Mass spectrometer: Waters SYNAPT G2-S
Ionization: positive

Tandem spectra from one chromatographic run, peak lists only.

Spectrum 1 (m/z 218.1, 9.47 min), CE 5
strong (>30%): 61.9 218.1 66.2 127.0 156.8 174.8 159.1 105.1 50.8 61.4
medium (5-30%): 173.9 81.4 91.5 103.0 156.8 62.6 155.1 202.4 109.7 175.0 120.9 51.0

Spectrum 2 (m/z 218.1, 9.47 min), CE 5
strong (>30%): 117.1 83.4 145.4 172.9 218.1 203.1

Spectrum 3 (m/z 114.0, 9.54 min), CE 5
strong (>30%): 63.4 96.3 50.8 111.8 67.0 58.4 80.1 114.1 72.6
medium (5-30%): 54.1 86.4 102.3 110.9 51.5 55.4 55.6

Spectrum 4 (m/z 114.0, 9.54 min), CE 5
strong (>30%): 86.0 57.1

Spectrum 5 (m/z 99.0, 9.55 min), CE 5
strong (>30%): 55.9 70.4 57.5
medium (5-30%): 57.1 72.8 53.1 78.1 90.8 89.8 91.4

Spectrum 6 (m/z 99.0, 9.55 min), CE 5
strong (>30%): 76.1 61.0
medium (5-30%): 74.6

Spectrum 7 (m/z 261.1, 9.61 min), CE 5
strong (>30%): 261.1
medium (5-30%): 50.1 204.9 131.8 248.7 172.9 84.3 200.7 99.5 159.3 122.3 169.0 118.0 144.0 245.2 111.1 256.3 80.0 230.6 54.8 75.7 130.6

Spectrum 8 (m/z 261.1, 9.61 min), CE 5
strong (>30%): 261.1
medium (5-30%): 173.2 249.0 215.0 225.1 52.2 87.9 154.2 240.2

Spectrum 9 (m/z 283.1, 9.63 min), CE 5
strong (>30%): 206.1 160.7 202.9 268.4 55.1 154.4 240.0 141.3 198.6 213.9 257.3
medium (5-30%): 144.4 170.0 135.3 161.1 243.1 70.5 91.2 81.5 155.2 273.1 67.6

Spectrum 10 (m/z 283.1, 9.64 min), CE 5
strong (>30%): 283.1 111.3 236.3 181.6 139.4 189.1 204.7 118.0
medium (5-30%): 226.7 280.9 206.0 161.0 65.9 119.0 220.2

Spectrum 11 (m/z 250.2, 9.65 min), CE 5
strong (>30%): 163.3 250.2 80.6 163.7 189.0 219.1 233.0 211.7 233.0 235.5 196.1 79.5 61.4 81.5 166.7 202.2 66.1 108.6 54.8 205.4 110.9 54.7

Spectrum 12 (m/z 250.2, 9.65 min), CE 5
strong (>30%): 189.1 242.0 164.5 250.2 250.2
medium (5-30%): 103.4 86.0 126.8 56.8 191.0 226.1 75.9 126.8

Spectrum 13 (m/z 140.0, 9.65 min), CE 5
strong (>30%): 53.5 77.0 122.6 64.4 109.8 121.4 61.2 78.7 73.2 91.7 105.2 80.1
medium (5-30%): 62.6 67.1 99.0 140.2 64.4 52.1 121.5 140.0 77.1 100.9

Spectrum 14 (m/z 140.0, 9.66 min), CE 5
strong (>30%): 140.3 59.5 100.9
medium (5-30%): 50.9 99.0 120.6

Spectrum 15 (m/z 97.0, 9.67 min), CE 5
strong (>30%): 91.2 75.5 93.3 59.6 81.8 87.4 72.7 71.2 87.5 73.0

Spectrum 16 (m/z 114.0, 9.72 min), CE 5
strong (>30%): 81.6 57.5 52.4 57.4 114.0 66.8 106.6 102.7 79.2 86.9 104.6 55.7

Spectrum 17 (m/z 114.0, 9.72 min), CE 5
strong (>30%): 66.2 114.1 77.0 105.7 95.6

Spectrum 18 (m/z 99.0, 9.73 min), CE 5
strong (>30%): 54.6 68.5 77.5 62.4

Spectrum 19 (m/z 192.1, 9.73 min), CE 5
strong (>30%): 90.4 119.1 175.1 191.9 119.0 135.1 192.1 192.1 101.6 192.2 125.9 93.5 101.7

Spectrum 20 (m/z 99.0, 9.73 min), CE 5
strong (>30%): 93.7

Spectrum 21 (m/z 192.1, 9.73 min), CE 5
strong (>30%): 192.1 138.1 153.0 176.6
medium (5-30%): 66.4 166.0 164.0

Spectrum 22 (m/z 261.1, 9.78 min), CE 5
strong (>30%): 247.5 261.1 191.4 74.7 119.8 132.7 141.6 89.5 233.3 177.0 219.1 139.9 249.6 194.0 240.1 220.1 238.6 85.1 86.9 87.1
medium (5-30%): 133.8 261.1

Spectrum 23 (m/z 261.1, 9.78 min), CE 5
strong (>30%): 225.6 58.3 174.1 261.2 174.1 192.3

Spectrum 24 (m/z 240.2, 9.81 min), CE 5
strong (>30%): 240.2 126.5 65.3 132.6 206.8 141.2 191.7 54.9 90.9 132.4 179.8 65.3 179.0 160.6 78.7 151.3 73.5 112.8 147.8 105.7 230.0 101.9

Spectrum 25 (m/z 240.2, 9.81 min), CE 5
strong (>30%): 105.1 77.6 77.0 240.2 240.2 172.2 125.1 173.8 94.7 78.3 180.9 221.3 87.5 128.6

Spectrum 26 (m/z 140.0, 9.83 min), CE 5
strong (>30%): 81.3 80.2 99.0 115.7 101.9 67.0 98.0
medium (5-30%): 100.9 116.3

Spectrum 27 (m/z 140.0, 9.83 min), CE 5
strong (>30%): 100.9 99.0 96.5 64.8 140.0 91.0 140.1 76.1 103.3 59.8

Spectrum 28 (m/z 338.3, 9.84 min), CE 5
strong (>30%): 166.2 180.9 118.0 281.2 277.2 193.2 236.4 53.5 338.3 212.3 307.9 160.3 72.6 317.9 59.1
medium (5-30%): 60.7 81.6 152.6 262.3 332.7 74.3 55.4

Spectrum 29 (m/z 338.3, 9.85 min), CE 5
strong (>30%): 114.7 169.7 303.3 247.3 338.3 167.6 264.3 155.3 301.1 315.5 255.2 270.7 289.2 76.0 328.0 81.5 60.7 191.2 55.6 247.9 254.9 281.6

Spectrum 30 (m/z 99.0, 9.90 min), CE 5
strong (>30%): 58.9 87.0 50.0 93.3 61.5 94.4 51.9 87.6 83.2

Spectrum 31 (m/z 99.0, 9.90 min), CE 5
strong (>30%): 91.9 81.6
medium (5-30%): 61.8 67.3

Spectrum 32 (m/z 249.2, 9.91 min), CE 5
strong (>30%): 85.4 178.5 93.3 79.6 210.7 150.1 124.1 231.3 109.6 231.2 76.5 227.7 110.9 67.1 137.2 151.9 137.1 214.7 146.6 233.6 149.6 249.2

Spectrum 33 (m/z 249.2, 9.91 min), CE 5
strong (>30%): 249.2 100.1 154.4 179.9 139.4 249.2 117.9 249.0
medium (5-30%): 60.6 151.9 157.9 55.5 110.0 118.1

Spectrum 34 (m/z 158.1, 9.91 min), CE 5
strong (>30%): 97.3 126.3 158.1
medium (5-30%): 59.4 125.4 134.7 63.1 53.4 63.7 70.9 98.8 126.5 135.8 158.1 112.6 116.0

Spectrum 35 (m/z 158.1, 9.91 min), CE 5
strong (>30%): 158.1 85.9
medium (5-30%): 92.5 86.6

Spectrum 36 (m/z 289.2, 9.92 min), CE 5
strong (>30%): 289.2 289.3 273.1 76.6 88.1 62.5
medium (5-30%): 196.9 276.1 71.0 135.1 248.0

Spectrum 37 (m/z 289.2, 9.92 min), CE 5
strong (>30%): 289.3 156.4 52.7 284.0 289.2 85.0 157.0 267.7 289.2
medium (5-30%): 186.1 289.1 60.6 289.2 73.0 60.1 50.3

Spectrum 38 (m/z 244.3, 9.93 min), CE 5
strong (>30%): 206.8 209.2 54.7 58.1 113.4 192.9 200.6 200.9 126.2 109.9 87.2 191.4 152.5 189.1 231.3 239.1 112.8 106.5 150.9 88.4 177.7 56.9

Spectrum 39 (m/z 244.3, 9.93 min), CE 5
strong (>30%): 244.3 111.0
medium (5-30%): 146.5 206.0 143.4 189.5 243.9 109.6 102.3 110.3

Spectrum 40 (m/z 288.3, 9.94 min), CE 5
strong (>30%): 288.3 244.1 62.7 244.7 288.2 233.1 147.3 164.2 280.3 208.7
medium (5-30%): 65.9 241.1 138.2 93.6 263.7 76.7 156.2 170.3 246.2 175.1 108.4 193.3

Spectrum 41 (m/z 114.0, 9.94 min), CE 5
strong (>30%): 100.6 106.1 88.3 97.3 64.7 84.5 97.0

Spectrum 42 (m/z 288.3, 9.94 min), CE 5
strong (>30%): 230.9 288.3 272.3 105.9 247.9 227.2 288.7 271.2
medium (5-30%): 273.2 248.9 269.4

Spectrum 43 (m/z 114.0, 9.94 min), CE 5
strong (>30%): 70.4

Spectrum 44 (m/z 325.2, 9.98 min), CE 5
strong (>30%): 116.8 229.7 131.7 311.1 205.5 243.2
medium (5-30%): 231.9 108.5 217.5 77.4 92.3 250.1 141.7 287.2 134.5 307.9 92.0 265.3 292.6 325.2 183.9 197.2

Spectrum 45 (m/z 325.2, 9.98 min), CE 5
strong (>30%): 325.2 178.7 293.2 148.7 204.9 225.0 157.1
medium (5-30%): 240.4 262.9 148.5 255.0 255.2 263.2 325.2 200.3 237.3 284.3

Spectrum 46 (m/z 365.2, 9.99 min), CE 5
strong (>30%): 59.0 341.2 365.2 58.2 94.9 133.6 194.3 365.2 143.1 67.9 163.9 226.3 250.0 121.8 254.2 64.6 118.7 166.3 209.2 305.7 81.3 142.2

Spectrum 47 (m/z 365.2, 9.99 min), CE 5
strong (>30%): 365.2
medium (5-30%): 361.2 365.3 365.2 220.1 101.1 263.1 159.7 235.6 347.2 365.1 245.8 258.2 348.2 365.3 175.7 50.5 347.2 351.3 206.4

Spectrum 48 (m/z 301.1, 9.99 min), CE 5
strong (>30%): 301.1 283.2 170.6 162.9 87.4 183.3 276.6 288.1
medium (5-30%): 72.9 228.4 179.8 65.5 57.9 204.7 112.3 118.0 101.4 213.8 247.1 252.3 69.0 170.6

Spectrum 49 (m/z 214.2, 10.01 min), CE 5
strong (>30%): 51.3 166.2 66.2 214.2 91.6 70.1 128.5 87.9 93.9 158.9 141.1 172.9 55.2 71.7 93.1 116.8 135.7 59.0 129.2
medium (5-30%): 52.5 93.9 136.6

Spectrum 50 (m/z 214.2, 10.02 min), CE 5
strong (>30%): 214.2 155.1 214.3 197.0
medium (5-30%): 87.0 214.4

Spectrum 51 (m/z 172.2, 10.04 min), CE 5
strong (>30%): 172.2 72.8 101.8 75.1 52.6 161.3 127.6 123.8 108.7 114.8 68.9 65.4
medium (5-30%): 98.0 105.0 151.0 133.1 117.4 134.4 90.6 82.4 106.1

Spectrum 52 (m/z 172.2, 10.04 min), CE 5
strong (>30%): 172.2 107.4 97.0 50.4 70.9 140.5
medium (5-30%): 72.0 59.0 104.8 57.8 61.4 172.1 57.5 130.2 54.8 96.4 137.8 130.3

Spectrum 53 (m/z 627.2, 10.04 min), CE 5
strong (>30%): 230.7 153.6 84.4 91.9 232.6 139.9 499.4 585.5 405.4 107.9 238.7 252.6 457.4 94.8 233.3 295.5 222.9 303.0 357.7 219.8 156.1 165.5

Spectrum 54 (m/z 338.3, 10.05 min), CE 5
strong (>30%): 321.3 332.5 338.3 50.3 219.3 233.8 338.2 148.2 194.4 283.2 301.1 61.2 59.5 74.1 279.0 335.0

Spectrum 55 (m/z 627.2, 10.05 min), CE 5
strong (>30%): 584.7 478.1 95.1 466.7 95.9 314.9 446.0 510.1 456.5 341.6 483.6 485.3 451.9
medium (5-30%): 495.0 627.2

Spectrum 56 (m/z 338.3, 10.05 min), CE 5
strong (>30%): 254.1 108.1 338.3 120.9 298.8 216.3 187.0 321.3
medium (5-30%): 308.9 334.2 141.8 147.9 255.1

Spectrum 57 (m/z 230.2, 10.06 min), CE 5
strong (>30%): 230.2
medium (5-30%): 200.0 125.5 94.6 103.6 110.5 64.9 200.6 217.5 166.5 148.3 58.7 61.3 104.7 102.1 81.2 92.5 128.7 166.8 208.8 68.9 111.6

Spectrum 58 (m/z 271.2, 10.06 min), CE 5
strong (>30%): 271.2 123.8
medium (5-30%): 177.1 187.0 263.9 72.3 141.6 208.6 187.0 270.9 218.7 50.3 220.0 196.9 242.4 271.1 188.9

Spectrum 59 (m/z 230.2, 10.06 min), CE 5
strong (>30%): 230.2
medium (5-30%): 230.1 173.9 67.5 134.9 207.7 186.9 196.1

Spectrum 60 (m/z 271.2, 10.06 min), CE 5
strong (>30%): 271.2 250.1
medium (5-30%): 271.1 231.6 271.3 219.7 255.2 96.9

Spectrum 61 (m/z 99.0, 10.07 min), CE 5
strong (>30%): 76.2 77.4 78.9
medium (5-30%): 65.2 95.5 70.6 99.2

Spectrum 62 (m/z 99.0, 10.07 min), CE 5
strong (>30%): 60.6

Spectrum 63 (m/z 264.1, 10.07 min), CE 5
strong (>30%): 169.5 213.4 250.2 264.1 240.7 142.1 217.6 264.1 138.8 228.3 264.0 107.7 51.1 82.4 174.4 56.5 197.7 220.9 251.5 113.7 164.0 166.8
